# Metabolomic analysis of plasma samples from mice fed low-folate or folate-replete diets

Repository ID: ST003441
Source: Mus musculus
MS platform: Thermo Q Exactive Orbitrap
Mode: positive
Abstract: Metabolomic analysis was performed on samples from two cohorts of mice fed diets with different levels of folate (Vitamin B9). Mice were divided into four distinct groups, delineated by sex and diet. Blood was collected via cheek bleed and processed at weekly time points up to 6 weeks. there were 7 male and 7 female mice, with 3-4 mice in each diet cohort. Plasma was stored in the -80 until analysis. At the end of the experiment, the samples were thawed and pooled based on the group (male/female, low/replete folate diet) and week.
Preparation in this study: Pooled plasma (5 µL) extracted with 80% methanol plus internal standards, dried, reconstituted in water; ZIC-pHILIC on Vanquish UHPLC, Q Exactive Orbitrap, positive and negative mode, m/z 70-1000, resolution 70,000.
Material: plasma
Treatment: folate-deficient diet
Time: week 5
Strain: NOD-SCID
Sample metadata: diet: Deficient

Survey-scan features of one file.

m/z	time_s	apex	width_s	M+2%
246.181	807	1.0e5	16	-
130.080	808	1.8e5	20	-
337.170	808	1.3e5	28	-
293.218	808	1.0e5	25	-
402.164	808	1.0e5	33	-
311.095	808	9.6e4	16	-
358.200	809	3.0e5	29	-
359.164	809	2.8e5	30	-
130.125	809	1.3e5	10	-
210.109	809	1.2e5	40	-
185.069	809	1.1e5	8	-
331.165	809	9.6e4	23	-
207.051	811	1.3e5	35	-
926.843	812	1.3e5	11	-
413.164	812	1.2e5	20	-
101.107	814	1.9e5	23	-
131.083	814	1.5e5	20	-
136.100	814	1.5e5	24	-
130.091	815	2.9e5	20	-
315.187	815	2.8e5	24	-
112.076	815	1.3e5	25	-
148.110	818	3.9e5	22	-
147.108	818	3.4e5	20	-
130.082	818	2.7e5	19	-
191.103	818	1.9e5	20	-
130.126	818	1.5e5	14	-
130.093	818	1.3e5	22	-
148.119	818	1.1e5	17	-
102.091	818	1.0e5	28	-
154.124	819	2.3e5	23	-
90.095	819	2.3e5	24	-
177.109	819	1.8e5	24	-
147.159	819	1.7e5	23	-
137.117	819	1.2e5	23	-
976.370	819	1.2e5	7	-
147.103	819	1.0e5	14	-
226.086	820	1.1e5	27	-
813.619	824	1.5e5	25	-
147.066	825	1.1e5	16	-
199.091	825	1.0e5	28	-
111.055	829	8.9e4	17	-
209.075	830	1.2e5	17	-
162.076	830	1.0e5	27	-
135.097	832	2.6e5	28	-
974.994	834	1.7e5	8	-
853.807	834	1.6e5	10	-
803.467	834	1.4e5	28	-
231.069	834	1.2e5	20	-
803.348	835	4.1e5	6	-
910.395	835	4.0e5	14	-
910.196	835	3.7e5	10	-
974.064	835	1.5e5	7	-
910.263	836	6.2e5	11	-
975.280	836	3.7e5	20	-
853.682	836	3.3e5	13	-
984.065	836	1.3e5	12	-
860.682	836	1.3e5	5	-
853.307	837	5.4e5	7	-
975.208	837	5.3e5	8	-
853.432	837	4.1e5	13	-
975.493	837	2.7e5	23	-
909.994	837	1.8e5	14	-
910.328	838	8.4e5	5	-
853.493	838	4.2e5	19	-
803.290	838	3.6e5	5	-
858.615	838	3.2e5	7	-
803.525	838	2.7e5	10	-
135.107	838	1.9e5	23	-
915.458	838	1.6e5	19	-
980.992	838	1.5e5	14	-
758.718	838	1.4e5	19	-
980.920	838	1.4e5	6	-
858.429	840	2.6e5	7	-
853.744	840	2.2e5	16	-
135.096	840	2.1e5	24	-
918.262	841	2.9e5	8	-
910.060	841	2.4e5	22	-
803.172	841	1.9e5	20	-
975.639	841	1.8e5	16	-
80.049	841	9.7e4	108	-
853.558	842	6.1e5	6	-
858.494	842	2.1e5	14	-
759.054	842	1.7e5	11	-
981.133	842	1.3e5	13	-
853.369	843	4.0e5	23	-
853.619	843	3.3e5	20	-
993.482	843	1.3e5	19	-
253.096	843	1.0e5	30	-
175.111	844	8.1e5	14	-
386.206	844	6.3e5	17	-
175.126	844	5.1e5	20	-
975.066	844	3.7e5	6	-
175.057	844	3.7e5	18	-
910.130	844	3.6e5	12	-
803.231	844	3.4e5	18	-
175.102	844	1.2e5	10	-
371.212	846	8.3e5	14	-
70.065	846	3.8e5	22	-
975.423	846	3.5e5	12	-
910.527	846	3.0e5	17	-
803.113	846	2.8e5	7	-
393.194	846	2.7e5	13	-
918.529	846	2.5e5	12	-
213.075	846	2.4e5	19	-
138.105	846	2.1e5	18	-
157.109	846	2.1e5	22	-
803.644	846	1.8e5	13	-
853.243	846	1.6e5	16	-
909.194	846	1.6e5	14	-
758.773	846	1.5e5	13	-
931.095	846	1.5e5	12	-
116.071	847	7.2e5	22	-
349.230	847	3.6e5	13	-
184.130	847	2.6e5	20	-
381.220	847	2.2e5	16	-
803.702	847	1.5e5	13	-
359.239	847	1.4e5	11	-
415.176	847	1.3e5	11	-
192.131	847	9.6e4	106	-
219.083	848	8.9e5	23	-
910.461	848	5.1e5	8	-
853.308	848	3.1e5	11	-
910.596	848	2.9e5	16	-
235.057	848	2.4e5	17	-
219.109	848	1.9e5	18	-
861.059	848	1.6e5	6	-
185.136	848	1.1e5	20	-
975.351	849	3.7e5	8	-
975.566	849	2.5e5	20	-
167.104	849	2.1e5	22	-
372.216	849	1.4e5	12	-
131.129	849	1.1e5	8	-
259.075	849	1.0e5	19	-
217.107	849	9.3e4	88	-
175.112	850	7.0e5	22	-
179.090	850	3.3e5	22	-
909.994	850	2.3e5	7	-
915.591	850	1.4e5	20	-
803.585	850	1.3e5	6	-
180.074	850	1.2e5	20	-
396.215	850	1.1e5	14	-
403.202	850	9.6e4	10	-
184.124	852	7.7e5	22	-
175.113	852	6.7e5	10	-
207.109	852	3.3e5	20	-
803.407	852	2.7e5	24	-
803.289	852	2.2e5	10	-
238.115	852	1.7e5	24	-
229.091	852	1.5e5	22	-
915.791	853	2.0e5	4	-
135.060	853	1.2e5	245	-
408.188	853	1.1e5	14	-
241.065	853	8.8e4	7	-
983.712	854	2.1e5	4	-
931.294	855	1.0e5	13	-
135.107	856	2.1e5	35	-
974.993	856	1.9e5	18	-
845.048	856	1.2e5	22	-
813.618	856	8.8e4	31	-
975.135	859	1.8e5	8	-
845.248	859	1.0e5	15	-
910.125	864	1.7e5	15	-
910.662	864	1.2e5	10	-
135.096	871	1.9e5	24	-
769.271	873	1.1e5	8	-
189.135	875	5.0e5	21	-
135.107	875	1.8e5	30	-
135.096	876	2.4e5	32	-
853.432	878	2.5e5	10	-
714.739	878	9.4e4	15	-
803.850	879	8.9e4	13	-
803.348	883	1.7e5	16	-
803.647	883	1.0e5	13	-
616.175	884	8.1e5	47	10
853.556	884	9.3e4	8	-
975.208	887	9.9e4	10	-
290.087	889	1.5e5	190	-
910.196	890	1.5e5	16	-
135.107	895	2.1e5	25	-
212.105	898	9.4e4	28	-
673.229	899	4.7e5	192	-
135.097	901	1.9e5	32	-
215.016	901	9.0e4	58	-
212.105	902	9.3e4	13	-
220.925	911	1.2e5	162	-
839.442	911	1.1e5	21	-
808.580	912	9.1e4	10	-
391.960	913	1.1e5	142	-
138.055	915	2.8e5	187	-
135.097	915	2.2e5	36	-
135.107	915	2.2e5	24	-
212.105	915	1.3e5	27	-
135.096	916	2.0e5	23	-
318.939	918	1.0e5	96	-
142.948	923	1.3e5	183	-
164.067	924	8.8e4	88	-
400.887	933	1.1e5	181	-
135.107	935	2.3e5	53	-
212.106	935	1.8e5	19	-
171.138	939	1.1e5	217	-
396.916	942	1.6e5	158	-
284.870	944	2.9e5	17	-
212.085	944	1.9e5	40	-
212.105	944	1.7e5	28	-
205.086	944	1.2e5	215	-
306.852	945	1.1e5	13	-
262.888	946	5.1e5	17	-
257.933	948	7.2e5	18	-
308.091	948	9.1e4	7	-
337.899	951	2.4e5	17	-
342.854	951	1.2e5	14	-
808.581	952	1.3e5	8	-
149.060	953	1.1e5	202	-
322.910	958	9.5e4	87	-
168.138	963	1.7e5	134	-
233.968	964	1.0e5	70	-
135.107	967	2.2e5	30	-
212.105	967	2.1e5	30	-
135.144	967	1.1e5	37	-
158.118	967	1.1e5	71	-
163.075	967	9.8e4	11	-
153.132	968	1.0e5	34	-
80.049	970	9.8e4	27	-
144.982	971	1.2e6	192	-
212.087	971	2.0e5	42	-
135.096	973	2.4e5	73	-
135.061	973	1.0e5	16	-
278.903	975	1.1e5	181	-
189.113	976	1.2e5	82	-
261.121	976	1.1e5	147	-
121.028	976	9.0e4	30	-
853.431	977	9.4e4	10	-
375.937	986	1.1e5	150	-
239.139	987	3.9e5	178	-
104.071	987	3.6e5	147	-
212.105	987	1.9e5	23	-
86.060	987	1.8e5	198	-
135.107	987	1.8e5	28	-
165.088	987	1.4e5	143	-
452.881	987	1.1e5	116	-
257.149	987	1.1e5	166	-
156.077	988	3.8e5	156	-
212.109	988	9.6e4	21	-
198.001	989	1.1e5	144	-
274.932	989	1.1e5	121	-
135.097	992	2.1e5	54	-
172.153	993	9.3e4	24	-
235.913	996	9.9e4	69	-
215.094	998	1.3e5	137	-
199.181	999	1.0e5	197	-
212.087	1000	2.0e5	7	-
311.945	1000	1.2e5	149	-
109.101	1002	1.5e5	157	-
97.991	1002	1.2e5	237	-
74.060	1002	1.2e5	245	-
193.134	1002	1.2e5	175	-
146.980	1003	5.6e5	193	-
125.071	1003	5.3e5	176	-
382.876	1003	1.4e5	161	-
378.901	1003	1.1e5	29	-
135.096	1004	2.2e5	27	-
212.106	1006	1.9e5	21	-
136.076	1006	1.0e5	47	-
304.899	1009	1.3e5	169	-
208.155	1009	9.3e4	221	-
84.044	1010	1.1e5	286	-
244.933	1010	1.1e5	65	-
80.049	1011	1.1e5	22	-
202.180	1014	1.9e5	155	-
351.937	1014	1.4e5	144	-
133.086	1015	1.1e5	212	-
228.196	1016	2.7e5	174	-
152.047	1016	2.1e5	142	-
212.014	1016	1.0e5	143	-
199.169	1018	1.1e5	52	-
189.113	1018	9.3e4	36	-
172.116	1020	1.2e5	167	-
352.921	1021	1.1e5	132	-
212.087	1023	2.1e5	25	-
193.095	1023	2.1e5	102	-
135.108	1023	1.7e5	16	-
172.133	1025	5.9e5	155	-
135.097	1025	2.3e5	34	-
113.071	1025	9.5e4	59	-
212.105	1026	1.9e5	6	-
374.903	1027	2.4e5	79	-
186.124	1028	1.0e5	133	-
155.107	1029	2.4e5	155	-
212.081	1032	1.0e5	28	-
126.055	1033	1.0e5	205	-
173.117	1033	1.0e5	50	-
214.099	1034	2.6e5	135	-
274.944	1034	1.0e5	81	-
233.915	1034	1.0e5	124	-
194.085	1035	2.7e5	129	-
252.049	1035	1.5e5	110	-
135.107	1038	2.3e5	56	-
438.841	1039	1.1e5	59	-
235.080	1040	4.1e5	151	-
213.094	1040	1.8e5	146	-
158.154	1040	1.7e5	149	-
241.155	1040	1.2e5	128	-
230.140	1041	2.6e5	182	-
235.913	1041	9.6e4	19	-
135.096	1044	2.2e5	45	-
276.196	1046	3.0e5	175	-
154.044	1046	9.1e4	30	-
168.069	1047	2.9e5	29	-
212.086	1049	2.0e5	16	-
251.054	1049	1.3e5	74	-
143.040	1050	1.9e5	135	-
445.164	1050	1.8e5	41	-
202.922	1050	1.6e5	47	-
268.893	1050	1.1e5	21	-
144.927	1051	5.6e5	44	-
186.944	1051	2.0e5	35	-
164.930	1051	1.6e5	42	-
186.912	1051	1.3e5	27	-
290.269	1051	1.2e5	192	-
212.106	1052	1.8e5	16	-
296.926	1052	1.3e5	59	-
202.934	1052	9.5e4	7	-
236.073	1054	2.7e5	87	-
290.884	1054	1.8e5	10	-
250.892	1054	1.5e5	12	-
292.908	1054	1.5e5	8	-
226.905	1054	1.2e5	7	-
226.937	1054	1.1e5	17	-
356.856	1054	1.0e5	7	-
405.199	1055	3.1e5	95	-
103.956	1060	9.7e4	140	-
433.331	1062	2.6e5	505	-
74.068	1063	2.3e5	497	-
166.098	1063	1.9e5	151	-
166.975	1064	8.8e5	30	-
140.972	1065	2.0e5	19	-
87.044	1065	1.6e5	125	-
128.940	1067	3.6e5	25	-
235.128	1068	4.1e5	23	-
329.005	1068	3.1e5	17	-
84.963	1068	3.0e5	10	-
256.059	1068	2.4e5	31	-
126.103	1068	1.8e5	47	-
709.782	1069	6.7e5	15	-
90.091	1069	4.0e5	8	-
193.081	1069	2.4e5	27	-
150.027	1069	2.4e5	28	-
801.814	1069	1.9e5	13	-
73.196	1069	1.8e5	10	-
253.932	1069	1.5e5	13	-
128.946	1070	1.2e6	21	-
128.914	1070	1.2e6	14	-
274.894	1070	7.7e5	20	-
285.029	1070	7.5e5	21	-
740.783	1070	6.4e5	13	-
128.963	1070	5.0e5	22	-
509.850	1070	4.8e5	18	-
526.831	1070	4.8e5	15	-
939.748	1070	4.7e5	15	-
292.921	1070	2.9e5	17	-
137.106	1070	2.6e5	306	-
582.840	1070	2.6e5	15	-
884.793	1071	1.2e6	15	-
623.828	1071	1.1e6	16	-
802.783	1071	8.5e5	13	-
729.792	1071	7.6e5	11	-
990.758	1071	7.0e5	15	-
811.801	1071	5.8e5	13	-
559.855	1071	5.6e5	15	-
128.938	1071	5.4e5	17	-
948.764	1071	5.0e5	10	-
610.864	1071	4.6e5	20	-
519.823	1071	4.5e5	17	-
235.013	1071	3.9e5	14	-
296.051	1071	3.8e5	31	-
436.356	1071	3.6e5	15	-
169.980	1071	3.4e5	20	-
815.746	1071	3.3e5	23	-
248.931	1071	3.2e5	17	-
509.348	1071	3.1e5	15	-
413.266	1071	2.9e5	23	-
590.856	1071	2.2e5	14	-
823.294	1071	1.5e5	10	-
594.802	1072	1.2e6	16	-
634.819	1072	1.1e6	15	-
526.883	1072	1.1e6	18	-
656.801	1072	1.1e6	13	-
749.800	1072	8.2e5	14	-
780.800	1072	8.1e5	15	-
833.784	1072	7.3e5	15	-
791.792	1072	6.5e5	10	-
855.764	1072	5.7e5	15	-
771.782	1072	5.4e5	16	-
895.783	1072	4.7e5	13	-
848.718	1072	4.3e5	14	-
712.257	1072	4.0e5	10	-
837.722	1072	3.9e5	13	-
778.828	1072	3.8e5	14	-
674.836	1072	3.6e5	15	-
615.310	1072	3.2e5	13	-
